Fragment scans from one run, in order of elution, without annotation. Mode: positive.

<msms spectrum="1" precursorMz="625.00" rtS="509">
<mz_array>84.9601 203.1066 210.0862 276.1021 328.3003 340.3003 423.1989 424.2025 425.2083 429.1883 430.1921 497.2355 621.4184 622.4214</mz_array>
<intensity_array>3.9 6.0 5.0 13.7 6.6 4.2 100.0 21.2 5.2 24.2 4.9 4.4 28.7 8.7</intensity_array>
</msms>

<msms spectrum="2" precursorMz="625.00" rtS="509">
<mz_array>201.0462 203.1068 210.0870 276.1019 279.0929 282.2220 328.3000 423.1987 424.2022 425.2085 429.1885 497.2358 621.4177 622.4217</mz_array>
<intensity_array>3.9 6.6 4.8 18.6 4.0 3.9 7.1 100.0 20.7 6.1 16.6 4.2 33.7 10.2</intensity_array>
</msms>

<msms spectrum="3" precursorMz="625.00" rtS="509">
<mz_array>201.0468 203.1069 276.1019 279.0935 282.2219 305.1097 311.1266 328.2997 423.1990 424.2029 425.2107 429.1882 621.4182 622.4219</mz_array>
<intensity_array>5.1 6.9 23.8 5.4 4.8 5.8 9.4 8.2 100.0 21.2 6.8 23.8 45.2 14.0</intensity_array>
</msms>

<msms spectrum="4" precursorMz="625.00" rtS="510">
<mz_array>203.1071 276.1021 279.0930 305.1094 311.1267 328.3000 423.1989 424.2023 425.2104 429.1885 430.1918 599.2637 621.4180 622.4212</mz_array>
<intensity_array>9.0 30.0 8.4 19.6 29.3 13.1 100.0 19.8 8.0 46.4 11.1 14.0 73.2 22.1</intensity_array>
</msms>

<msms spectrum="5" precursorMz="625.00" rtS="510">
<mz_array>201.0468 276.1024 279.0935 305.1099 311.1266 328.3007 423.1987 424.2023 429.1883 430.1924 593.2470 599.2639 621.4181 622.4215</mz_array>
<intensity_array>17.2 32.4 16.0 38.6 55.3 18.7 94.2 20.0 76.4 16.4 13.0 29.9 100.0 31.0</intensity_array>
</msms>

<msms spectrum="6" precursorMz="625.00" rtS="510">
<mz_array>201.0467 276.1018 279.0931 305.1092 311.1263 328.2991 423.1985 424.2021 429.1878 430.1917 593.2465 599.2631 621.4171 622.4209</mz_array>
<intensity_array>16.6 17.7 16.5 39.6 59.8 18.2 94.6 20.3 79.5 18.0 16.0 34.3 100.0 29.9</intensity_array>
</msms>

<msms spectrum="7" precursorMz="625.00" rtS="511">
<mz_array>201.0469 203.1065 279.0934 305.1094 311.1264 328.2998 423.1987 424.2019 429.1880 430.1924 593.2469 599.2626 621.4175 622.4215</mz_array>
<intensity_array>12.1 15.2 13.0 30.9 43.2 12.4 100.0 20.3 56.5 11.8 11.8 24.9 74.3 23.4</intensity_array>
</msms>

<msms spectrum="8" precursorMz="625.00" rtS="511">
<mz_array>175.1121 201.0464 203.1068 279.0936 305.1097 311.1264 328.2998 423.1988 424.2023 429.1880 593.2468 599.2627 621.4175 622.4214</mz_array>
<intensity_array>7.6 8.8 15.9 8.9 22.3 31.2 8.4 100.0 20.2 34.7 8.2 18.1 56.0 18.0</intensity_array>
</msms>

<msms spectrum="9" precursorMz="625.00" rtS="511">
<mz_array>175.1126 201.0466 203.1066 279.0941 305.1100 311.1270 328.2995 423.1990 424.2026 425.2102 429.1882 599.2634 621.4180 622.4217</mz_array>
<intensity_array>6.9 6.9 14.2 6.4 17.4 24.8 6.6 100.0 20.2 7.7 19.3 13.7 44.7 14.1</intensity_array>
</msms>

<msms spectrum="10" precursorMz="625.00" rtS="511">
<mz_array>175.1132 201.0467 203.1067 279.0933 305.1095 311.1269 328.3001 423.1988 424.2020 425.2104 429.1882 599.2632 621.4182 622.4221</mz_array>
<intensity_array>6.2 5.7 12.8 6.0 16.0 23.1 7.0 100.0 20.6 8.1 12.6 12.6 42.9 13.3</intensity_array>
</msms>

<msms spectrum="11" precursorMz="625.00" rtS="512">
<mz_array>175.1126 203.1069 279.0938 305.1096 311.1267 328.2997 423.1987 424.2025 425.2112 429.1886 547.3452 599.2632 621.4180 622.4216</mz_array>
<intensity_array>6.2 12.1 6.8 16.7 25.3 8.1 100.0 20.8 9.6 8.2 6.2 13.9 50.2 14.3</intensity_array>
</msms>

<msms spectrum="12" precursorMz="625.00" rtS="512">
<mz_array>201.0470 203.1069 279.0942 305.1098 311.1273 314.2845 328.3005 423.1991 424.2022 425.2122 547.3444 599.2637 621.4184 622.4221</mz_array>
<intensity_array>9.2 11.1 9.6 20.3 31.7 8.1 11.5 100.0 19.9 11.9 9.7 15.8 61.1 18.8</intensity_array>
</msms>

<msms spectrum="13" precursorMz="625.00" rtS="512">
<mz_array>200.2012 279.0939 305.1103 311.1267 314.2842 328.3004 423.1990 424.2025 425.2126 429.1886 547.3456 599.2637 621.4183 622.4217</mz_array>
<intensity_array>30.7 13.5 30.8 47.3 18.6 17.4 100.0 20.8 15.8 13.5 19.0 23.5 93.6 29.2</intensity_array>
</msms>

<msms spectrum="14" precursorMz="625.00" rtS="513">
<mz_array>200.2012 201.2047 305.1097 311.1269 314.2844 328.3002 423.1989 425.2135 429.1888 469.3135 547.3455 599.2636 621.4184 622.4225</mz_array>
<intensity_array>100.0 14.4 23.7 40.8 23.8 16.5 49.9 12.2 25.1 12.7 19.4 18.8 80.8 25.2</intensity_array>
</msms>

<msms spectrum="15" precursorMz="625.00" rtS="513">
<mz_array>88.0760 102.0917 200.2012 201.2048 305.1093 311.1265 314.2843 328.2995 423.1992 429.1884 547.3450 599.2642 621.4178 622.4215</mz_array>
<intensity_array>12.9 11.8 100.0 15.1 7.6 13.5 10.0 6.3 9.3 20.2 9.0 5.9 28.9 8.7</intensity_array>
</msms>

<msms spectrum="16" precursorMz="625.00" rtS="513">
<mz_array>88.0760 102.0916 116.1072 200.2016 201.2045 311.1263 314.2845 328.2998 423.1984 429.1880 430.1916 547.3446 621.4177 622.4210</mz_array>
<intensity_array>16.7 14.5 5.7 100.0 18.6 6.8 6.2 3.7 4.0 22.7 5.0 5.4 15.4 4.5</intensity_array>
</msms>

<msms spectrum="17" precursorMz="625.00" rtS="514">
<mz_array>88.0760 102.0916 116.1071 200.2010 201.2036 311.1265 314.2840 328.2997 423.1991 429.1884 430.1921 547.3451 621.4178 622.4207</mz_array>
<intensity_array>19.1 15.8 6.0 100.0 11.8 4.1 3.4 2.7 4.0 23.1 5.4 3.9 9.5 2.8</intensity_array>
</msms>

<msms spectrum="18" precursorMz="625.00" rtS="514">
<mz_array>74.0604 88.0759 102.0916 116.1071 200.2014 201.2050 219.1743 311.1265 423.1985 429.1881 430.1915 547.3452 621.4177</mz_array>
<intensity_array>2.1 15.4 13.1 4.9 100.0 12.3 2.2 2.1 4.1 17.3 3.9 2.7 5.2</intensity_array>
</msms>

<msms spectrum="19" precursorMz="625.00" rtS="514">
<mz_array>74.0604 88.0759 102.0917 116.1071 200.2016 201.2043 219.1748 330.3349 423.1988 429.1883 430.1917 547.3453 621.4169</mz_array>
<intensity_array>2.2 14.5 13.0 4.8 100.0 14.5 2.3 2.5 6.6 16.7 3.8 2.5 4.0</intensity_array>
</msms>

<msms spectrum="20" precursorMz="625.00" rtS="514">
<mz_array>88.0760 102.0916 116.1072 200.2010 201.2043 330.3351 423.1990 429.1885 430.1918 547.3450 621.4180</mz_array>
<intensity_array>13.0 10.9 4.2 100.0 15.2 3.5 9.0 14.1 3.2 2.3 3.1</intensity_array>
</msms>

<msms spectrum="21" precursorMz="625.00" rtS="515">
<mz_array>88.0759 102.0916 116.1073 200.2021 201.2046 330.3350 339.1933 423.1988 424.2024 429.1880 430.1916 509.2359 547.3461 621.4181</mz_array>
<intensity_array>20.9 18.2 6.9 100.0 21.9 7.7 5.1 22.8 4.8 23.3 5.0 3.8 4.3 5.3</intensity_array>
</msms>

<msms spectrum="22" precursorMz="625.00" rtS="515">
<mz_array>88.0761 102.0919 116.1075 200.2021 201.2047 330.3358 339.1933 423.1995 424.2026 429.1888 430.1930 509.2359 547.3457 621.4189</mz_array>
<intensity_array>17.4 14.6 5.5 100.0 17.7 8.4 8.4 29.4 5.7 21.6 4.7 5.0 4.7 5.3</intensity_array>
</msms>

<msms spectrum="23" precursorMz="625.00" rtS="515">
<mz_array>88.0760 102.0919 200.2015 201.2047 330.3337 339.1933 423.1990 424.2021 425.2130 429.1884 430.1924 509.2359 547.3455 621.4175</mz_array>
<intensity_array>13.1 11.8 100.0 14.6 8.2 15.6 35.9 7.5 6.2 22.0 5.3 8.2 6.0 6.3</intensity_array>
</msms>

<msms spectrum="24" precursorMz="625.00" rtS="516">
<mz_array>88.0762 102.0915 200.2010 201.2045 328.2998 330.3326 339.1929 423.1987 424.2018 425.2129 429.1884 509.2357 547.3449 621.4175</mz_array>
<intensity_array>11.6 10.3 100.0 12.4 8.5 10.3 30.2 48.8 9.7 11.3 35.0 16.3 9.9 10.4</intensity_array>
</msms>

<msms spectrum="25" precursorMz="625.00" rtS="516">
<mz_array>84.9600 200.2013 316.3006 328.2990 339.1933 423.1990 425.2140 429.1884 430.1923 496.2643 509.2359 513.3402 547.3450 621.4191</mz_array>
<intensity_array>14.5 100.0 14.0 19.2 68.0 68.6 26.7 82.7 17.8 19.2 43.6 20.0 17.9 19.5</intensity_array>
</msms>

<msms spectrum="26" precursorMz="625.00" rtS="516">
<mz_array>200.2013 201.0469 328.3004 330.3191 339.1926 423.1989 425.2138 429.1883 430.1922 496.2638 509.2362 513.3398 547.3447 621.4174</mz_array>
<intensity_array>39.8 14.2 19.5 13.8 57.3 36.8 25.5 100.0 21.7 17.4 40.0 16.2 15.1 16.1</intensity_array>
</msms>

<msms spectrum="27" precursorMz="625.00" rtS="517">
<mz_array>84.9596 200.2009 279.0933 328.3002 330.3164 339.1926 343.1312 423.1991 425.2140 429.1880 430.1928 496.2625 509.2359 621.4172</mz_array>
<intensity_array>10.1 14.3 10.5 16.8 10.1 34.4 17.2 14.5 17.3 100.0 23.1 11.6 30.8 10.5</intensity_array>
</msms>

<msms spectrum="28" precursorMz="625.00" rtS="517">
<mz_array>84.9597 201.0470 279.0937 316.3001 328.3000 337.1146 339.1927 340.2997 343.1317 425.2140 429.1882 430.1933 509.2361 518.2770</mz_array>
<intensity_array>8.7 11.3 10.4 8.9 14.1 10.3 19.9 8.9 20.6 14.6 100.0 24.4 22.2 8.8</intensity_array>
</msms>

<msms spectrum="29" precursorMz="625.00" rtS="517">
<mz_array>84.9598 201.0468 279.0931 316.2994 328.2994 337.1143 339.1920 340.2992 343.1314 425.2141 429.1879 430.1953 509.2354 518.2755</mz_array>
<intensity_array>9.6 12.9 13.0 8.8 14.0 14.1 11.2 8.2 27.5 14.8 100.0 24.4 15.7 13.2</intensity_array>
</msms>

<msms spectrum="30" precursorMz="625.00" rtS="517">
<mz_array>84.9596 201.0466 279.0939 316.2997 328.3000 337.1147 340.3003 343.1316 425.2142 429.1883 430.1933 509.2370 518.2762 518.7796</mz_array>
<intensity_array>10.8 12.0 12.8 9.5 16.6 18.0 10.1 34.1 18.7 100.0 20.2 13.8 20.3 12.5</intensity_array>
</msms>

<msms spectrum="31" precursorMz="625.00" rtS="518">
<mz_array>84.9599 201.0472 242.2841 279.0938 328.3004 337.1150 340.3004 343.1315 425.2145 429.1884 430.1980 509.2365 518.2760 518.7784</mz_array>
<intensity_array>14.2 15.3 17.6 16.1 21.0 26.8 14.6 49.8 27.5 100.0 26.8 18.1 28.3 14.1</intensity_array>
</msms>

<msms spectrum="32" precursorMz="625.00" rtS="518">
<mz_array>84.9595 201.0466 242.2849 279.0935 328.3000 337.1143 340.3004 343.1312 423.1991 425.2149 429.1884 430.1930 509.2369 518.2766</mz_array>
<intensity_array>18.4 25.4 27.7 27.1 30.4 36.4 19.1 72.3 24.5 47.8 100.0 20.3 28.3 29.8</intensity_array>
</msms>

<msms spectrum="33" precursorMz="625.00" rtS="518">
<mz_array>84.9600 201.0465 242.2848 279.0935 328.3003 337.1139 340.2997 343.1318 423.1992 425.2137 429.1890 509.2364 518.2768 540.2903</mz_array>
<intensity_array>26.1 31.3 32.1 31.5 41.3 49.1 26.7 99.5 49.8 67.9 100.0 45.0 26.6 37.8</intensity_array>
</msms>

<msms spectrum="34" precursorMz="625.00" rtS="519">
<mz_array>84.9601 201.0467 279.0944 328.2999 337.1152 343.1317 423.1988 425.2144 429.1886 509.2363 511.2509 540.2902 540.7907 557.3661</mz_array>
<intensity_array>25.9 27.7 30.9 39.4 49.7 100.0 65.5 66.9 84.2 52.4 34.3 56.5 30.0 27.3</intensity_array>
</msms>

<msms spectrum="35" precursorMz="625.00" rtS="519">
<mz_array>279.0938 328.3006 337.1150 343.1317 357.1676 423.1986 425.2151 429.1886 452.2367 509.2357 511.2506 540.2896 540.7914 557.3662</mz_array>
<intensity_array>30.6 38.3 49.4 96.4 43.8 80.1 63.3 100.0 33.3 48.8 73.6 58.4 37.8 33.4</intensity_array>
</msms>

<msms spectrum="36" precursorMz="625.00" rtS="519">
<mz_array>279.0938 328.3002 337.1143 343.1316 357.1676 359.2402 423.1990 425.2137 429.1883 452.2379 509.2358 511.2508 512.2552 540.2892</mz_array>
<intensity_array>23.2 28.2 36.3 67.8 39.1 25.3 61.9 39.2 90.1 27.8 36.8 100.0 22.8 37.0</intensity_array>
</msms>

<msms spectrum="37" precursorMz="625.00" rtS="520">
<mz_array>328.3000 337.1148 343.1318 357.1675 359.2401 423.1992 425.2143 429.1888 430.1923 452.2371 509.2374 511.2516 512.2545 540.2883</mz_array>
<intensity_array>17.5 22.6 40.6 27.6 15.0 41.0 20.5 69.0 15.5 13.8 15.7 100.0 23.9 14.6</intensity_array>
</msms>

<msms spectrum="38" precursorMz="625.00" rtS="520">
<mz_array>201.0470 279.0941 328.2993 337.1148 340.3033 343.1314 357.1675 423.1994 425.2133 429.1885 430.1913 511.2513 512.2542 562.3035</mz_array>
<intensity_array>10.6 10.3 10.7 15.5 8.7 28.9 16.7 29.0 12.7 50.8 10.4 100.0 23.6 15.6</intensity_array>
</msms>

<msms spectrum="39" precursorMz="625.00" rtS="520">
<mz_array>279.0937 328.3004 337.1145 343.1317 357.1678 423.1993 425.2138 429.1888 430.1914 474.2515 511.2516 512.2548 562.3032 562.8048</mz_array>
<intensity_array>7.7 10.0 13.1 24.1 9.8 25.3 9.7 36.3 7.9 8.3 100.0 23.0 14.8 8.0</intensity_array>
</msms>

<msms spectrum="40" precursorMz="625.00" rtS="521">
<mz_array>201.0472 279.0936 282.2223 328.3002 337.1146 343.1321 423.1992 425.2144 429.1886 474.2506 511.2514 512.2551 562.3024 562.8046</mz_array>
<intensity_array>7.3 7.5 7.8 9.2 12.0 23.1 23.9 9.0 27.0 12.7 100.0 25.0 13.7 7.5</intensity_array>
</msms>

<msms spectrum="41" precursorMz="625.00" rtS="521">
<mz_array>201.0473 279.0942 282.2217 328.2999 337.1149 343.1317 423.1993 425.2140 429.1885 474.2510 511.2517 512.2550 562.3032 584.3139</mz_array>
<intensity_array>6.4 6.7 7.2 8.7 12.0 21.4 22.3 8.4 17.7 13.0 100.0 24.4 10.5 6.4</intensity_array>
</msms>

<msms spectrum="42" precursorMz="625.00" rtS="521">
<mz_array>279.0938 282.2224 328.2997 337.1144 343.1310 423.1990 425.2140 429.1885 474.2507 474.7525 511.2510 512.2551 562.3030 584.3158</mz_array>
<intensity_array>6.9 7.2 8.3 12.1 19.4 20.9 8.1 11.1 12.4 6.3 100.0 23.9 6.2 10.0</intensity_array>
</msms>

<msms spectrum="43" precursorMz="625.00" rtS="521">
<mz_array>201.0470 279.0938 282.2215 328.3003 337.1140 343.1313 423.1985 425.2132 429.1894 474.2501 511.2510 512.2551 584.3156 584.8179</mz_array>
<intensity_array>7.2 6.5 7.8 8.3 11.7 18.8 16.4 8.4 7.1 9.6 100.0 24.3 13.4 7.5</intensity_array>
</msms>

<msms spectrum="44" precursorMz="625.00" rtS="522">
<mz_array>201.0471 279.0937 282.2221 298.3470 328.2999 337.1155 343.1319 423.1987 425.2135 496.2641 511.2515 512.2551 584.3162 584.8176</mz_array>
<intensity_array>6.6 7.3 7.6 9.5 8.6 10.7 17.3 12.5 7.1 11.2 100.0 24.9 13.0 8.1</intensity_array>
</msms>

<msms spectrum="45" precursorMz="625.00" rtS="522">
<mz_array>84.9598 279.0939 282.2214 298.3464 328.2996 337.1157 343.1311 423.1991 425.2146 496.2635 496.7652 511.2513 512.2548 584.3156</mz_array>
<intensity_array>6.8 6.8 8.1 23.2 8.6 9.6 15.2 9.5 7.4 18.4 9.1 100.0 25.4 11.9</intensity_array>
</msms>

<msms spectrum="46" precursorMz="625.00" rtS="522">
<mz_array>279.0935 282.2220 298.3472 299.2189 299.3504 328.2998 337.1144 343.1316 496.2635 496.7642 511.2509 512.2545 584.3136 606.3296</mz_array>
<intensity_array>7.6 9.1 37.9 7.7 7.6 9.6 7.7 12.7 23.2 11.3 100.0 24.6 7.5 12.1</intensity_array>
</msms>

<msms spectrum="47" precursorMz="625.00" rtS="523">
<mz_array>279.0939 282.2224 298.3474 299.2196 299.3503 328.2998 343.1313 429.1888 496.2633 496.7653 511.2512 512.2542 606.3282 606.8308</mz_array>
<intensity_array>7.9 10.4 39.3 8.6 8.0 10.4 9.5 8.4 22.2 9.6 100.0 24.0 15.0 8.7</intensity_array>
</msms>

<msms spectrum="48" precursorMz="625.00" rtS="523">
<mz_array>84.9598 282.2220 298.3471 299.2191 328.2997 342.3152 343.1324 429.1881 496.2646 511.2509 512.2542 518.2760 606.3294 606.8304</mz_array>
<intensity_array>7.3 9.5 31.4 8.6 9.0 7.7 7.3 8.2 14.5 100.0 25.4 9.4 14.3 7.9</intensity_array>
</msms>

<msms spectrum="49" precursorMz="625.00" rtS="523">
<mz_array>201.0468 279.0945 282.2219 298.3470 328.3001 342.3150 423.1988 429.1883 496.2644 511.2509 512.2547 518.2757 518.7773 606.3292</mz_array>
<intensity_array>7.0 7.5 8.7 18.3 8.7 7.9 7.6 7.3 9.1 100.0 24.9 16.8 8.8 10.1</intensity_array>
</msms>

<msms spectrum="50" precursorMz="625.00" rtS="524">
<mz_array>84.9598 201.0464 279.0931 282.2216 298.3473 328.3002 342.3153 423.1992 429.1886 511.2510 512.2543 518.2762 518.7784 606.3289</mz_array>
<intensity_array>6.3 6.7 7.4 8.6 9.8 8.0 9.7 9.0 6.2 100.0 24.8 23.8 12.5 7.1</intensity_array>
</msms>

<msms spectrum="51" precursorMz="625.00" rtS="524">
<mz_array>84.9598 105.0700 201.0462 279.0933 282.2213 304.3004 328.3004 342.3146 423.1989 509.2366 511.2510 512.2543 518.2766 518.7781</mz_array>
<intensity_array>6.3 5.8 6.5 7.1 8.4 7.7 8.9 11.4 9.0 7.7 100.0 23.4 26.0 14.8</intensity_array>
</msms>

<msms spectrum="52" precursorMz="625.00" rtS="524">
<mz_array>84.9600 201.0464 282.2219 304.3008 328.2998 340.3002 342.3155 423.1993 509.2361 511.2512 512.2545 518.2775 518.7791 540.2907</mz_array>
<intensity_array>7.8 7.2 9.2 11.6 9.8 7.2 13.7 9.4 9.6 100.0 23.4 28.8 13.9 9.3</intensity_array>
</msms>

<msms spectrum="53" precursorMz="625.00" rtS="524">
<mz_array>84.9601 279.0940 282.2227 304.3000 328.3002 340.2997 342.3159 509.2358 511.2517 512.2546 518.2767 518.7786 540.2891 540.7913</mz_array>
<intensity_array>10.1 12.1 11.9 16.1 12.2 9.3 16.7 13.7 100.0 25.0 23.3 11.4 22.7 14.0</intensity_array>
</msms>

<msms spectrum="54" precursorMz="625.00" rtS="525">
<mz_array>84.9603 201.0472 279.0939 282.2219 304.3002 328.2998 340.3002 342.3156 509.2369 511.2518 512.2560 518.2769 540.2902 540.7919</mz_array>
<intensity_array>14.3 14.4 13.9 14.2 16.2 16.2 11.7 21.4 18.8 100.0 23.9 18.2 47.8 27.9</intensity_array>
</msms>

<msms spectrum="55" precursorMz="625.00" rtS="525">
<mz_array>84.9601 187.1121 201.0471 279.0945 282.2227 328.3009 340.3011 342.3158 509.2364 511.2520 512.2554 540.2900 540.7920 541.2937</mz_array>
<intensity_array>18.8 23.5 17.2 19.9 17.1 21.0 16.5 22.4 20.8 100.0 24.2 70.8 41.5 14.8</intensity_array>
</msms>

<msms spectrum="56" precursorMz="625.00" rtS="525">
<mz_array>84.9599 187.1119 201.0466 279.0934 282.2221 315.1957 328.3001 342.3159 509.2372 511.2511 512.2546 540.2895 540.7910 562.3034</mz_array>
<intensity_array>16.7 53.3 17.5 18.6 17.7 22.5 18.6 20.4 19.6 100.0 24.2 66.9 38.6 17.0</intensity_array>
</msms>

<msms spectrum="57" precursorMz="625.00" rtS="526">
<mz_array>187.1120 201.0464 279.0936 282.2222 315.1958 328.3004 342.3157 509.2360 511.2516 512.2554 540.2900 540.7919 562.3027 562.8039</mz_array>
<intensity_array>77.1 15.8 15.4 13.6 31.9 15.3 15.0 14.0 100.0 22.4 43.9 23.5 27.4 14.4</intensity_array>
</msms>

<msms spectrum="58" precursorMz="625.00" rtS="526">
<mz_array>187.1120 188.1143 279.0937 282.2223 315.1962 328.2997 342.3159 357.1676 511.2517 512.2552 540.2899 540.7921 562.3038 562.8052</mz_array>
<intensity_array>93.0 13.6 11.4 12.6 41.5 12.1 11.8 12.5 100.0 24.2 21.5 13.0 39.7 22.8</intensity_array>
</msms>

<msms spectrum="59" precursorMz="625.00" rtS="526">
<mz_array>187.1120 188.1147 201.0471 279.0947 315.1959 328.3005 342.3167 343.1319 357.1671 509.2378 511.2517 512.2547 562.3026 562.8049</mz_array>
<intensity_array>100.0 13.8 11.2 13.1 42.5 11.3 11.0 13.0 14.0 11.8 94.0 22.4 42.1 23.7</intensity_array>
</msms>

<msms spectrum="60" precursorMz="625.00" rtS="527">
<mz_array>187.1120 188.1145 201.0470 279.0937 315.1960 328.3002 343.1316 357.1667 509.2373 511.2514 512.2549 562.3032 562.8044 563.3082</mz_array>
<intensity_array>100.0 13.2 13.0 12.5 42.3 12.8 21.0 16.9 16.1 88.2 20.4 47.5 27.7 11.5</intensity_array>
</msms>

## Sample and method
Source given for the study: cover crops
Setting: hydroponic
Material: root exudate
Method: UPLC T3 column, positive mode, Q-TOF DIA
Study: CoverCrop RootExudates LCMS/MS DIA
Keywords: cover crops, root exudates
